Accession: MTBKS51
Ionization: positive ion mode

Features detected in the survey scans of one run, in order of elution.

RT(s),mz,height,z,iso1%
830,878.645,3.3e1,1,60
830,556.435,4.5e1,-,-
830,616.457,3.6e1,-,-
831,746.560,7.9e1,-,-
831,401.278,3.4e1,-,-
831,396.339,4.7e1,-,-
831,600.462,3.5e1,-,-
831,121.961,3.2e1,-,-
832,186.979,5.9e1,-,-
832,379.307,3.2e1,-,-
833,335.270,3.9e1,-,-
833,513.442,3.8e1,-,-
833,422.368,3.6e1,-,-
833,180.953,3.2e1,-,-
833,182.960,9.1e1,-,-
833,424.379,6.7e1,-,-
833,484.383,6.6e1,-,-
833,834.613,5.6e1,1,50
833,112.517,5.4e1,-,-
833,153.951,5.4e1,-,-
833,436.382,4.3e1,-,-
833,243.884,3.9e1,-,-
833,380.325,3.3e1,-,-
834,747.566,4.8e1,-,-
834,571.463,4.1e1,-,-
834,615.490,4.1e1,-,-
834,791.582,3.9e1,1,46
834,145.953,3.3e1,-,-
834,408.356,3.9e1,-,-
835,440.359,6.5e1,-,-
836,526.422,8.6e1,1,38
836,410.355,6.6e1,-,-
836,496.421,4.1e1,-,-
836,158.962,3.4e1,-,-
837,615.480,5.1e1,-,-
837,340.353,4.8e1,-,-
837,512.414,4.7e1,-,-
837,746.554,9.3e1,1,49
837,790.588,8.1e1,-,-
837,450.403,4.7e1,-,-
837,104.505,4.4e1,-,-
838,280.261,5.3e1,-,-
838,452.398,5.0e1,-,-
838,379.307,3.3e1,-,-
838,436.388,4.5e1,-,-
839,429.313,3.3e1,-,-
839,156.992,3.2e1,-,-
839,408.360,4.9e1,-,-
839,445.118,4.4e1,-,-
840,702.532,1.1e2,-,-
840,141.983,6.9e1,-,-
840,454.382,4.8e1,-,-
840,540.444,4.2e1,-,-
841,482.405,8.3e1,-,-
841,452.406,6.4e1,-,-
841,529.427,3.5e1,-,-
841,464.416,3.2e1,-,-
841,340.357,6.0e1,-,-
841,496.414,4.8e1,-,-
841,158.966,3.8e1,-,-
842,570.454,1.1e2,1,37
842,438.385,9.5e1,-,-
842,174.957,3.7e1,-,-
842,482.399,8.8e1,-,-
842,746.567,7.9e1,-,-
843,790.582,6.4e1,-,-
843,436.382,4.2e1,-,-
843,394.343,3.6e1,-,-
843,186.979,5.5e1,-,-
844,463.127,3.6e1,-,-
844,149.953,1.2e2,-,-
844,659.515,6.1e1,-,-
844,366.328,4.6e1,-,-
844,243.885,4.2e1,-,-
844,284.913,3.2e1,-,-
845,454.373,5.9e1,-,-
845,703.541,5.4e1,-,-
845,498.398,5.1e1,-,-
845,556.434,4.0e1,-,-
845,371.099,3.8e1,-,-
845,747.569,3.4e1,-,-
845,180.950,3.2e1,-,-
845,410.354,6.7e1,-,-
845,616.468,3.9e1,-,-
845,628.492,3.6e1,-,-
845,139.924,3.2e1,-,-
846,487.369,3.9e1,-,-
846,453.409,3.2e1,-,-
846,340.357,7.2e1,-,-
847,440.361,7.0e1,-,-
847,396.331,5.0e1,1,36
847,422.372,3.6e1,-,-
847,467.346,3.1e1,-,-
847,658.510,1.2e2,-,-
848,570.456,1.3e2,-,-
848,141.984,6.4e1,-,-
848,462.399,4.3e1,-,-
848,421.343,4.2e1,-,-
848,139.922,3.4e1,-,-
848,528.410,6.9e1,-,-
848,340.352,6.9e1,-,-
848,223.987,5.7e1,-,-
849,465.396,4.5e1,-,-
849,487.360,3.5e1,-,-
849,394.342,3.4e1,-,-
849,103.505,6.2e1,-,-
849,468.387,4.7e1,-,-
849,297.076,3.3e1,-,-
850,410.353,5.6e1,-,-
850,615.493,5.5e1,-,-
850,449.380,3.1e1,-,-
851,661.229,8.2e1,1,37
851,572.443,5.4e1,-,-
851,153.949,5.0e1,-,-
851,408.353,4.8e1,-,-
851,371.099,3.9e1,-,-
851,658.503,1.1e2,-,-
851,453.398,3.9e1,-,-
852,141.983,7.1e1,-,-
852,450.401,5.3e1,-,-
852,571.449,4.8e1,-,-
852,526.429,1.3e2,-,-
852,223.989,5.6e1,-,-
852,465.398,4.7e1,-,-
852,703.534,4.2e1,-,-
852,476.415,4.1e1,-,-
852,165.986,3.3e1,-,-
852,672.529,3.3e1,-,-
853,340.359,6.9e1,-,-
853,366.321,4.9e1,-,-
853,451.396,4.3e1,-,-
853,556.445,4.3e1,-,-
853,483.409,3.7e1,-,-
853,542.422,3.2e1,-,-
853,478.434,3.1e1,-,-
854,421.348,4.8e1,-,-
854,678.252,3.7e1,-,-
854,379.301,3.4e1,-,-
854,747.568,3.4e1,-,-
854,463.397,3.2e1,-,-
855,482.405,1.1e2,-,-
855,356.388,5.2e1,-,-
855,584.476,3.9e1,-,-
855,661.221,8.2e1,1,49
855,615.480,4.9e1,-,-
855,453.401,4.2e1,-,-
855,422.362,4.2e1,-,-
855,423.342,3.6e1,-,-
855,616.475,3.3e1,-,-
856,439.390,4.5e1,-,-
856,483.397,3.8e1,-,-
856,445.329,3.5e1,-,-
856,600.459,3.2e1,-,-
856,468.378,4.9e1,-,-
856,145.952,4.5e1,-,-
856,445.316,3.9e1,-,-
857,464.416,6.0e1,-,-
857,512.411,5.4e1,-,-
857,394.345,3.8e1,-,-
857,703.549,3.7e1,-,-
857,409.356,3.7e1,-,-
857,556.442,3.5e1,-,-
858,438.389,9.8e1,-,-
858,151.951,6.6e1,-,-
858,408.357,6.2e1,-,-
858,527.430,4.7e1,-,-
858,659.510,4.7e1,-,-
858,180.959,3.2e1,-,-
859,426.406,3.9e1,-,-
859,614.481,1.2e2,-,-
859,496.408,4.7e1,1,51
859,377.321,4.4e1,-,-
859,340.355,4.0e1,-,-
859,379.306,3.8e1,-,-
860,528.420,6.8e1,-,-
860,284.910,4.5e1,-,-
860,498.395,5.0e1,-,-
861,436.380,4.1e1,-,-
861,439.395,3.6e1,-,-
862,396.331,3.8e1,-,-
863,452.404,1.0e2,-,-
863,424.372,6.1e1,-,-
863,655.277,4.6e1,-,-
863,492.455,4.4e1,-,-
863,445.321,3.9e1,-,-
863,145.954,3.4e1,-,-
864,572.448,5.5e1,-,-
864,487.373,5.2e1,-,-
864,462.401,3.4e1,-,-
864,615.489,5.3e1,-,-
864,512.406,4.2e1,-,-
864,366.318,4.1e1,-,-
864,672.527,3.5e1,-,-
864,477.411,3.4e1,-,-
864,401.281,3.2e1,-,-
865,440.357,7.3e1,-,-
865,439.389,3.9e1,-,-
866,464.417,6.4e1,-,-
866,475.403,4.1e1,-,-
866,586.457,3.2e1,-,-
867,438.388,8.9e1,-,-
867,243.882,5.7e1,-,-
867,380.329,3.3e1,-,-
867,600.465,3.1e1,-,-
867,614.487,1.1e2,-,-
867,468.383,6.0e1,-,-
867,440.418,4.7e1,-,-
867,747.568,4.2e1,-,-
868,552.543,3.5e1,-,-
868,479.437,3.4e1,-,-
868,451.397,3.2e1,-,-
869,408.364,5.7e1,-,-
869,746.556,5.4e1,-,-
869,465.399,4.9e1,-,-
869,445.329,4.4e1,-,-
869,156.992,3.3e1,-,-
869,443.332,5.7e1,-,-
869,440.350,5.4e1,-,-
869,480.452,4.8e1,-,-
869,504.456,4.1e1,-,-
870,516.448,3.2e1,-,-
870,528.421,7.9e1,-,-
870,453.414,4.0e1,-,-
870,139.926,3.2e1,-,-
871,174.958,3.7e1,-,-
871,548.511,3.6e1,-,-
871,421.348,4.8e1,-,-
871,245.879,3.2e1,-,-
872,464.423,6.6e1,-,-
872,427.379,6.4e1,-,-
872,149.023,4.0e1,-,-
872,144.979,3.9e1,-,-
872,616.463,3.9e1,-,-
872,592.573,3.2e1,-,-
872,243.885,6.9e1,-,-
872,571.462,5.2e1,-,-
872,494.456,3.5e1,-,-
873,572.441,6.0e1,-,-
873,422.368,5.5e1,-,-
873,524.513,3.5e1,-,-
873,594.588,3.2e1,-,-
873,424.364,6.1e1,-,-
873,490.430,4.5e1,-,-
873,660.494,3.5e1,-,-
873,518.456,3.4e1,-,-
873,449.375,3.4e1,-,-
874,562.526,4.8e1,-,-
874,396.327,4.5e1,-,-
874,538.529,4.4e1,-,-
874,578.562,4.0e1,-,-
874,485.385,4.7e1,-,-
874,530.454,4.4e1,-,-
874,655.268,3.7e1,-,-
875,614.475,1.0e2,-,-
875,542.421,4.6e1,-,-
875,379.299,4.1e1,-,-
875,410.351,7.4e1,-,-
875,153.952,5.2e1,-,-
875,379.303,4.2e1,-,-
875,510.480,3.5e1,-,-
875,518.464,3.4e1,-,-
876,408.356,4.6e1,-,-
876,540.433,4.1e1,-,-
876,367.186,3.9e1,-,-
876,564.537,3.8e1,-,-
876,520.471,3.7e1,-,-
876,508.475,3.4e1,-,-
876,512.411,5.5e1,-,-
876,747.560,3.1e1,-,-
877,256.262,1.4e2,-,-
877,485.377,4.6e1,-,-
877,488.410,4.4e1,-,-
877,502.434,4.1e1,-,-
877,566.545,3.8e1,-,-
877,592.587,3.5e1,-,-
877,614.491,9.4e1,-,-
877,462.401,3.9e1,-,-
877,401.280,3.8e1,-,-
878,143.960,8.4e1,-,-
878,548.505,4.6e1,-,-
878,165.988,3.7e1,-,-
878,502.426,3.5e1,-,-
878,412.382,3.5e1,-,-
878,491.430,3.3e1,-,-
878,606.583,3.5e1,-,-
878,142.990,3.5e1,-,-
879,465.400,5.5e1,-,-
879,554.567,3.4e1,-,-
879,520.479,3.4e1,-,-
879,475.395,5.0e1,-,-
879,494.465,4.9e1,-,-
879,540.443,4.4e1,-,-
879,524.505,4.3e1,-,-
879,604.560,4.2e1,-,-
879,580.568,3.7e1,-,-
880,466.421,7.4e1,-,-
880,615.480,4.8e1,-,-
880,584.470,4.7e1,-,-
880,477.414,4.2e1,-,-
880,408.361,5.6e1,-,-
880,476.415,5.6e1,-,-
880,335.276,4.7e1,-,-
880,473.357,3.7e1,-,-
880,428.401,3.1e1,-,-
881,482.416,9.1e1,-,-
881,463.397,4.2e1,-,-
881,618.581,3.5e1,-,-
881,452.411,9.3e1,-,-
881,637.301,8.1e1,-,-
881,492.453,7.0e1,1,48
881,628.503,5.0e1,-,-
881,426.401,4.8e1,-,-
881,439.389,4.7e1,-,-
881,564.541,3.8e1,-,-
881,411.354,3.2e1,-,-
882,223.988,6.3e1,-,-
882,396.331,4.2e1,-,-
882,527.434,4.1e1,-,-
882,436.386,3.8e1,-,-
882,411.346,3.6e1,-,-
882,144.980,3.6e1,-,-
882,456.451,3.2e1,-,-
882,524.511,4.7e1,-,-
882,615.495,4.4e1,-,-
882,534.492,3.8e1,-,-
882,588.530,3.4e1,-,-
883,614.483,1.1e2,-,-
883,465.406,5.6e1,-,-
883,284.908,5.0e1,-,-
883,488.408,4.1e1,-,-
883,478.430,7.5e1,-,-
883,480.445,7.4e1,-,-
883,477.418,4.7e1,-,-
884,445.322,5.6e1,-,-
884,479.435,4.2e1,-,-
884,638.304,4.2e1,-,-
884,174.964,3.4e1,-,-
884,538.520,5.4e1,-,-
884,412.381,3.1e1,-,-
885,256.260,1.3e2,1,27
885,584.470,5.0e1,-,-
885,585.486,3.4e1,-,-
885,394.349,3.3e1,-,-
885,484.382,9.9e1,1,46
885,487.376,4.6e1,-,-
885,536.505,4.5e1,-,-
885,436.380,3.5e1,-,-
885,616.469,3.5e1,-,-
885,470.458,3.4e1,-,-
885,568.569,3.4e1,-,-
886,380.329,4.0e1,-,-
886,149.021,3.3e1,-,-
886,564.544,5.8e1,-,-
886,335.271,4.9e1,-,-
886,566.549,4.8e1,1,49
886,608.607,3.8e1,1,48
886,516.454,3.6e1,-,-
886,540.544,3.1e1,-,-
887,478.428,1.1e2,-,-
887,496.479,4.9e1,-,-
887,576.545,4.6e1,-,-
887,524.516,3.9e1,-,-
887,379.307,3.8e1,-,-
887,522.483,4.8e1,-,-
887,396.337,4.7e1,-,-
887,493.445,4.3e1,-,-
887,433.349,3.5e1,-,-
887,591.565,3.2e1,-,-
888,550.516,5.4e1,-,-
888,407.337,4.2e1,-,-
888,442.434,3.9e1,-,-
888,703.526,3.3e1,-,-
888,509.474,3.2e1,-,-
888,475.405,5.6e1,-,-
888,584.482,5.2e1,-,-
888,151.948,4.6e1,-,-
888,604.572,4.3e1,-,-
888,488.417,3.3e1,-,-
888,549.507,3.2e1,-,-
889,482.424,1.1e2,-,-
889,490.436,6.2e1,-,-
889,536.516,5.1e1,-,-
889,532.466,4.8e1,-,-
889,366.322,4.6e1,-,-
889,380.324,4.3e1,-,-
889,529.431,8.1e1,-,-
889,562.527,5.7e1,-,-
889,335.277,4.7e1,-,-
889,499.395,3.6e1,-,-
890,618.588,4.7e1,-,-
890,535.485,3.3e1,-,-
890,517.434,3.1e1,-,-
890,454.433,6.2e1,-,-
890,586.458,5.1e1,-,-
890,422.360,4.8e1,-,-
890,542.421,4.7e1,-,-
890,477.417,4.5e1,-,-
890,507.458,4.4e1,-,-
890,545.475,3.8e1,-,-
891,566.560,4.8e1,-,-
